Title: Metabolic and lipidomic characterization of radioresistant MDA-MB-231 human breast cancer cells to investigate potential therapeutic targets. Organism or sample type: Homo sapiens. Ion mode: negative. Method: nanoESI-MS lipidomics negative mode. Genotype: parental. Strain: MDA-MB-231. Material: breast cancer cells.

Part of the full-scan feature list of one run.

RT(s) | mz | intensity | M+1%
51 | 1038.2 | 2.5e3 | -
51 | 812.4 | 2.3e3 | -
51 | 722.4 | 2.2e3 | -
52 | 539.0 | 5.1e3 | -
52 | 750.5 | 3.2e3 | -
52 | 774.5 | 3.1e3 | -
52 | 766.6 | 2.5e3 | -
52 | 778.5 | 2.5e3 | -
52 | 774.4 | 2.5e3 | -
52 | 811.3 | 2.4e3 | -
52 | 509.0 | 5.3e3 | 45
52 | 718.6 | 5.2e3 | 62
52 | 550.2 | 3.6e3 | -
52 | 831.5 | 2.9e3 | -
52 | 804.4 | 2.8e3 | -
52 | 558.4 | 4.7e3 | -
52 | 759.3 | 3.7e3 | -
52 | 833.7 | 3.2e3 | -
52 | 1066.8 | 3.0e3 | -
52 | 757.6 | 2.8e3 | -
52 | 1088.5 | 2.2e3 | -
52 | 836.6 | 3.8e3 | -
52 | 590.4 | 3.1e3 | -
52 | 581.1 | 2.7e3 | -
52 | 635.0 | 2.6e3 | -
52 | 592.1 | 5.3e3 | -
52 | 578.4 | 4.7e3 | -
52 | 810.4 | 3.7e3 | -
52 | 617.0 | 3.4e3 | -
52 | 625.1 | 2.6e3 | -
52 | 821.5 | 2.3e3 | -
52 | 510.8 | 3.5e3 | -
52 | 589.1 | 3.5e3 | -
52 | 832.5 | 3.2e3 | -
52 | 549.8 | 3.1e3 | -
52 | 750.6 | 2.6e3 | -
52 | 556.3 | 2.5e3 | -
52 | 590.1 | 4.8e3 | -
52 | 591.9 | 4.3e3 | -
52 | 600.0 | 3.3e3 | -
